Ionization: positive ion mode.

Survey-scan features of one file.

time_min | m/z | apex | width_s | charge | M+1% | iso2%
11.55 | 200.196 | 4.3e1 | 16 | - | - | -
11.56 | 190.976 | 3.4e1 | 11 | - | - | -
11.57 | 125.957 | 3.3e1 | 10 | - | - | -
11.62 | 100.507 | 3.7e1 | 35 | - | - | -
11.63 | 141.956 | 4.4e1 | 11 | - | - | -
11.64 | 153.948 | 5.4e1 | 16 | - | - | -
11.65 | 186.956 | 5.5e1 | 7 | - | - | -
11.67 | 141.959 | 5.9e1 | 2 | - | - | -
11.67 | 335.269 | 3.7e1 | 6 | - | - | -
11.68 | 190.977 | 3.6e1 | 27 | - | - | -
11.73 | 184.983 | 4.8e1 | 32 | - | - | -
11.75 | 498.395 | 3.4e1 | 3 | - | - | -
11.76 | 379.299 | 4.3e1 | 5 | - | - | -
11.77 | 141.957 | 5.0e1 | 7 | - | - | -
11.78 | 410.343 | 3.6e1 | 5 | - | - | -
11.80 | 379.302 | 4.1e1 | 4 | - | - | -
11.82 | 366.311 | 4.1e1 | 8 | - | - | -
11.83 | 335.273 | 6.1e1 | 5 | - | - | -
11.83 | 128.951 | 3.6e1 | 35 | - | - | -
11.84 | 180.951 | 4.3e1 | 5 | - | - | -
11.84 | 467.352 | 3.2e1 | 4 | - | - | -
11.86 | 130.963 | 4.6e1 | 18 | - | - | -
11.86 | 440.350 | 9.5e1 | 20 | - | - | -
11.86 | 335.275 | 6.4e1 | 4 | - | - | -
11.88 | 141.959 | 5.5e1 | 13 | - | - | -
11.88 | 366.311 | 4.2e1 | 8 | - | - | -
11.88 | 154.982 | 3.8e1 | 3 | - | - | -
11.89 | 401.284 | 3.4e1 | 11 | - | - | -
11.89 | 441.353 | 3.3e1 | 18 | - | - | -
11.91 | 616.456 | 4.6e1 | 28 | 1 | 40 | -
11.91 | 485.379 | 3.9e1 | 11 | - | - | -
11.91 | 380.316 | 3.7e1 | 9 | - | - | -
11.92 | 158.960 | 8.9e1 | 34 | - | - | -
11.92 | 401.277 | 3.4e1 | 3 | - | - | -
11.94 | 498.388 | 5.4e1 | 4 | - | - | -
11.94 | 423.327 | 4.6e1 | 10 | - | - | -
11.97 | 335.275 | 6.0e1 | 4 | - | - | -
11.97 | 184.985 | 4.9e1 | 7 | - | - | -
11.97 | 572.429 | 6.4e1 | 23 | 1 | 39 | -
11.97 | 139.986 | 5.7e1 | 47 | - | - | -
11.98 | 401.283 | 5.4e1 | 15 | - | - | -
11.98 | 498.394 | 4.8e1 | 5 | - | - | -
11.98 | 454.367 | 4.6e1 | 19 | - | - | -
11.98 | 123.955 | 3.6e1 | 58 | - | - | -
11.99 | 410.341 | 4.5e1 | 13 | - | - | -
12.02 | 484.374 | 1.1e2 | 20 | - | - | -
12.02 | 143.919 | 3.5e1 | 56 | - | - | -
12.02 | 396.322 | 5.8e1 | 7 | - | - | -
12.03 | 101.069 | 4.2e1 | 40 | - | - | -
12.06 | 180.948 | 3.7e1 | 10 | - | - | -
12.07 | 366.310 | 3.5e1 | 5 | - | - | -
12.08 | 454.359 | 5.3e1 | 3 | - | - | -
12.10 | 616.450 | 4.2e1 | 19 | - | - | -
12.10 | 485.379 | 4.1e1 | 11 | - | - | -
12.10 | 130.961 | 3.5e1 | 6 | - | - | -
12.11 | 410.346 | 4.5e1 | 3 | - | - | -
12.13 | 125.958 | 3.4e1 | 21 | - | - | -
12.14 | 143.960 | 3.8e1 | 16 | - | - | -
12.19 | 186.956 | 5.4e1 | 4 | - | - | -
12.19 | 180.947 | 3.5e1 | 2 | - | - | -
12.19 | 141.921 | 5.1e1 | 49 | - | - | -
12.19 | 660.485 | 3.2e1 | 11 | - | - | -
12.20 | 335.275 | 6.7e1 | 13 | - | - | -
12.21 | 572.431 | 7.2e1 | 12 | - | - | -
12.22 | 542.413 | 5.0e1 | 3 | - | - | -
12.23 | 542.421 | 4.3e1 | 6 | - | - | -
12.23 | 573.426 | 3.2e1 | 14 | - | - | -
12.24 | 130.964 | 5.0e1 | 8 | - | - | -
12.24 | 380.323 | 4.1e1 | 7 | - | - | -
12.24 | 485.375 | 4.0e1 | 12 | - | - | -
12.24 | 171.981 | 3.7e1 | 15 | - | - | -
12.25 | 410.340 | 6.3e1 | 15 | - | - | -
12.25 | 141.957 | 4.6e1 | 11 | - | - | -
12.25 | 143.957 | 3.9e1 | 24 | - | - | -
12.26 | 542.421 | 4.3e1 | 6 | - | - | -
12.26 | 366.316 | 3.9e1 | 10 | - | - | -
12.26 | 190.975 | 3.6e1 | 19 | - | - | -
12.27 | 572.424 | 7.6e1 | 19 | - | - | -
12.27 | 498.388 | 6.3e1 | 21 | - | - | -
12.27 | 379.301 | 5.5e1 | 6 | - | - | -
12.28 | 440.349 | 1.3e2 | 28 | - | - | -
12.28 | 528.401 | 1.2e2 | 40 | - | - | -
12.30 | 186.963 | 5.8e1 | 6 | - | - | -
12.30 | 529.410 | 3.8e1 | 6 | - | - | -
12.30 | 130.961 | 3.6e1 | 4 | - | - | -
12.31 | 484.374 | 1.3e2 | 18 | - | - | -
12.31 | 182.951 | 6.1e1 | 6 | - | - | -
12.32 | 158.001 | 8.1e1 | 52 | - | - | -
12.32 | 423.324 | 5.5e1 | 22 | - | - | -
12.33 | 396.326 | 7.5e1 | 43 | - | - | -
12.33 | 454.367 | 6.8e1 | 17 | - | - | -
12.33 | 125.955 | 3.6e1 | 8 | - | - | -
12.34 | 139.984 | 5.5e1 | 5 | - | - | -
12.35 | 401.280 | 4.9e1 | 17 | - | - | -
12.35 | 441.354 | 4.2e1 | 7 | - | - | -
12.35 | 512.404 | 3.2e1 | 3 | - | - | -
12.36 | 379.297 | 6.5e1 | 40 | - | - | -
12.36 | 445.305 | 4.1e1 | 13 | - | - | -
12.37 | 410.344 | 6.1e1 | 8 | - | - | -
12.37 | 441.346 | 3.5e1 | 7 | - | - | -
